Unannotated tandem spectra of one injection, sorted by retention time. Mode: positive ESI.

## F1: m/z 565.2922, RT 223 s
70.0661/12;110.0724/14;120.0824/100;126.0565/29;133.0871/36;136.0787/15;167.1180/19;181.1160/24;195.1153/45;219.1510/61;247.1454/16;271.0627/94;279.1360/46;292.1682/16;376.1890/29;389.2226/49;393.6939/30;394.1967/17;441.2563/12;442.2223/78;442.7267/33;473.2444/17.

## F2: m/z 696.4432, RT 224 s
87.0454/6;89.0608/53;90.0645/3;131.0715/6;133.0871/100;134.0907/7;175.0976/7;177.1136/44;178.1174/4;219.1252/3;221.1401/10;265.1666/5;309.1935/3;353.2188/3;679.4158/22;680.4189/9;681.4205/2;696.4426/13.

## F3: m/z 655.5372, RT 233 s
91.0553/5;110.0722/18;119.0495/6;133.0620/19;136.0762/100;137.0792/8;185.0561/4;202.0839/6;213.0519/5;231.0623/10;247.1311/5;248.0893/11;249.1611/6;251.1042/5;258.0986/10;259.1033/4;275.1268/17;279.0988/7;466.2188/8;466.7205/6;588.2798/8;588.7816/6.

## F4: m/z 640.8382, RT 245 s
70.0656/11;110.0718/4;136.0757/12;166.0869/5;212.1397/10;226.1198/9;233.1299/8;252.1341/5;261.1242/5;263.1395/100;264.1418/19;323.1712/25;324.1771/6;337.2224/5;434.2781/6;436.2578/8;462.2749/8;505.3162/10;533.3087/20;534.3113/7;585.3042/12;586.3076/5.

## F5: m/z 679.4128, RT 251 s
86.0980/8;120.0827/54;121.0860/4;173.1315/33;199.1833/11;201.1265/58;202.1296/7;219.1376/7;227.1791/8;233.1689/17;261.1639/19;262.1692/4;303.1750/13;314.2115/4;348.1971/100;349.2003/22;374.2505/4;433.2882/9;443.2722/6;461.2829/42;462.2856/13;574.3681/9.

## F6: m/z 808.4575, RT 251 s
86.0990/35;120.0829/57;129.1043/26;217.0838/30;217.1402/27;233.1679/25;261.1646/65;312.1604/92;330.1727/100;348.2001/27;374.2522/26;431.2310/23;443.2632/32;449.2459/38;459.2323/56;461.2861/24;477.2429/74;478.2402/23;562.3320/38;572.3163/55;590.3270/93;703.4130/34.

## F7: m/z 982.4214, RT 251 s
86.0981/17;133.0629/32;136.0782/100;217.1391/25;231.0658/21;245.1310/20;248.0915/69;249.1261/20;249.1644/12;251.1056/17;277.1229/12;279.1014/26;376.1912/26;411.1585/48;412.1624/13;473.2473/37;570.3015/23;580.2504/15;596.8165/16;667.3576/23;861.4651/33;862.4651/23.

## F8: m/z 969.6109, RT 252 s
129.1044/13;136.0777/16;172.1180/12;217.1411/18;286.1815/25;385.2497/15;397.2880/11;401.2487/11;454.2746/24;472.2852/28;567.3575/40;571.3563/11;585.3691/58;586.3715/24;648.4196/15;656.4427/12;666.4349/20;667.4335/13;684.4373/100;685.4410/38;686.4369/10;969.6100/20.

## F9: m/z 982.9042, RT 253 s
133.0606/37;136.0758/100;217.1344/22;231.0610/29;245.1285/16;248.0872/80;249.1228/21;249.1604/14;277.1547/14;279.0972/33;279.1321/14;376.1874/35;411.1495/50;473.2397/44;474.2433/24;524.2328/19;570.2894/27;597.3105/17;667.3448/32;668.3465/19;861.4506/35;862.4492/27.

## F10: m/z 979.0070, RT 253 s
133.0611/28;136.0757/90;195.1128/24;217.1333/19;248.0872/56;279.0986/26;279.1346/23;376.1857/83;377.1899/19;411.1492/42;473.2397/100;474.2429/24;548.2839/28;570.2917/72;571.2939/20;596.8096/38;597.3141/29;667.3439/69;668.3508/27;861.4508/95;862.4521/53;863.4521/19.

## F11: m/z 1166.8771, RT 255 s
136.0756/70;166.0861/24;183.1489/33;211.1439/26;226.1183/56;265.1188/29;267.1331/100;336.1551/27;355.1601/70;374.2105/26;389.1805/60;430.1974/25;517.2391/25;565.2961/32;614.2927/47;728.3567/34;767.3495/24;886.3742/42;1074.4862/37;1075.4893/25;1082.4907/55;1083.4899/39.

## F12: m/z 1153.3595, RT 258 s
70.0653/6;195.1136/6;279.1337/100;280.1371/15;544.2766/9;662.3625/6;662.8669/5;785.0719/5;818.0963/5;818.4308/5;835.4329/9;836.4343/5;850.4469/5;875.4619/5;885.4692/7;885.9715/6;933.9926/4;982.5253/8;983.0289/7;1079.5753/11;1080.0763/13;1080.5807/8.

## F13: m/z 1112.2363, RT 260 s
129.1024/3;195.1112/3;279.1332/4;376.1870/14;377.1893/4;473.2386/15;474.2423/4;570.2929/10;571.2932/2;667.3456/7;668.3470/4;714.3781/5;714.8810/3;817.7639/2;818.0983/3;850.4485/3;861.4508/11;862.4509/5;875.4548/2;875.9648/3;1104.9097/4;1112.2352/100.

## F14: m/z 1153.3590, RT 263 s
70.0656/6;129.1021/10;195.1154/6;279.1341/100;280.1358/15;544.2744/6;641.3293/5;662.3652/7;663.3577/5;710.8948/5;714.3780/5;785.4117/5;835.4422/6;836.4330/4;875.4483/5;875.9695/8;885.9722/5;934.4916/5;982.5234/6;983.0303/9;1080.0709/11;1080.5729/9.

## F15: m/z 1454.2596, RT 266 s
341.1830/6;420.2238/7;438.2349/27;439.2365/9;535.2863/45;536.2905/18;614.3295/15;615.3309/7;632.3394/28;633.3420/14;729.3917/100;730.3943/53;731.3974/17;876.4601/11;877.4634/7;1166.8016/10;1167.0027/11;1167.2013/11;1167.4052/7;1259.3320/7;1259.6682/7;1454.2598/82.

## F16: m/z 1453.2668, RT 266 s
226.1189/5;341.1829/6;420.2240/6;438.2345/25;439.2368/8;517.2761/4;535.2869/44;536.2897/16;614.3282/14;615.3300/7;632.3392/30;633.3419/13;729.3917/100;730.3950/54;731.3968/16;876.4604/11;877.4636/7;1258.9990/5;1259.3337/8;1259.6647/8;1259.9996/6;1444.7642/5.

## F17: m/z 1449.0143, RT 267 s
226.1190/4;341.1821/5;420.2243/5;438.2349/22;439.2375/5;517.2761/4;535.2870/39;536.2903/11;614.3286/14;615.3302/5;632.3396/27;633.3432/9;729.3923/100;730.3951/40;731.3978/10;876.4604/11;877.4646/6;1258.6630/4;1259.0001/8;1259.3337/8;1259.6671/6;1444.7695/5.

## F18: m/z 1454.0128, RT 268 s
226.1193/6;341.1826/6;420.2240/7;438.2343/28;439.2376/8;535.2866/46;536.2903/19;614.3290/16;615.3321/7;632.3391/28;633.3429/14;729.3919/100;730.3955/55;731.3972/21;876.4617/11;877.4620/7;1166.8009/6;1167.0000/6;1258.9999/6;1259.3359/6;1259.6709/7;1454.0103/44.

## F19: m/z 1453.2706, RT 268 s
195.1128/4;226.1180/6;341.1831/6;420.2238/6;438.2347/27;439.2376/7;517.2767/5;535.2870/45;536.2898/17;614.3290/15;615.3324/7;632.3394/29;633.3428/13;729.3916/100;730.3949/54;731.3977/16;876.4607/11;877.4636/7;1259.0009/5;1259.3337/8;1259.6675/9;1260.0023/6.

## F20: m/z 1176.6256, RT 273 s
126.0548/13;195.1131/13;323.1711/19;339.2036/14;341.1823/13;415.2263/13;420.2247/21;438.2318/57;439.2355/14;535.2851/51;536.2878/19;614.3252/33;632.3368/51;633.3392/17;661.3629/15;662.3679/18;682.3668/13;729.3920/100;730.3930/51;731.3973/13;876.4618/12;1024.5292/17.

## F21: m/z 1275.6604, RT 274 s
126.0550/23;195.1119/28;233.1284/18;438.2343/29;535.2876/35;632.3382/25;696.3699/78;697.3737/36;729.3909/62;730.3940/28;1018.5308/21;1024.5248/29;1056.8843/27;1057.2216/34;1057.5575/25;1121.2522/34;1121.5883/77;1121.9231/100;1122.2574/83;1122.5895/52;1122.9268/26;1275.6536/33.

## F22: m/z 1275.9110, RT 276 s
126.0547/27;195.1125/30;233.1283/27;438.2352/35;535.2879/43;632.3397/25;696.3708/100;697.3726/38;729.3918/62;730.3978/32;1018.5357/25;1024.5272/28;1056.8872/25;1057.2205/30;1057.5576/26;1121.2554/34;1121.5868/76;1121.9218/99;1122.2565/90;1122.5914/48;1122.9265/26;1275.9069/31.

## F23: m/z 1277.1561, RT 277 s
195.1132/32;233.1285/37;438.2346/37;535.2878/45;696.3715/100;697.3691/36;729.3916/81;730.3951/31;1018.5389/24;1024.5293/31;1056.8857/27;1057.2201/31;1121.2510/41;1121.5864/88;1121.9240/85;1122.2577/56;1122.5934/38;1126.9054/32;1127.2434/28;1275.1570/50;1275.4089/61;1277.1616/47.

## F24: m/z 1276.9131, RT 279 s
126.0550/25;195.1127/25;233.1285/29;438.2331/31;535.2859/52;632.3406/26;696.3723/100;697.3749/48;729.3903/69;1024.5261/30;1057.2175/28;1121.2551/33;1121.5941/78;1121.9199/77;1122.2582/44;1122.5809/40;1122.9238/27;1126.9124/29;1127.2391/31;1275.1562/35;1275.4020/46;1276.9138/35.

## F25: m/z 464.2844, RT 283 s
89.0610/17;133.0853/30;136.0749/5;137.0960/21;165.0906/100;166.0955/16;177.1098/18;283.1734/21;284.1780/11;303.1376/7;403.2316/5;461.2722/30;462.2749/15.

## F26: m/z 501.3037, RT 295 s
89.0587/13;133.0868/8;140.0703/8;177.1141/6;331.1716/6;389.2138/7;499.2860/36;499.7802/12;501.3049/100.

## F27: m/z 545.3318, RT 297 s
89.0590/13;91.0533/2;102.0677/2;124.0799/4;133.0843/12;136.0738/2;147.1046/2;166.0893/4;177.1106/3;199.0936/2;393.2108/3;433.2399/5;543.3005/3;545.3295/100.

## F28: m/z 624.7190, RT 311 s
89.0597/3;133.0855/3;393.9699/3;413.9789/2;455.9829/3;477.9854/5;540.0060/11;558.0164/6;622.0277/100;623.0325/17.

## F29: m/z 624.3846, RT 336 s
133.0863/4;393.9708/3;415.9727/2;475.9953/3;477.9894/4;540.0055/10;541.0066/2;558.0157/4;622.0283/100.

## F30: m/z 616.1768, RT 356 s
89.0605/2;133.0867/3;177.1114/2;311.1253/2;498.1535/2;555.1685/2;556.1716/1;557.1636/34;558.1678/12;559.1720/2;614.1819/7;616.1768/100.

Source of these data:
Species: Homo sapiens
Instrument: maXis
Study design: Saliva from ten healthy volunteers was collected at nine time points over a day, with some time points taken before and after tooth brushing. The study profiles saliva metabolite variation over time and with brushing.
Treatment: after tooth brushing
Extract: methanol
Time: time point 9
Material: saliva
Title: SEED - Saliva Metabolomics
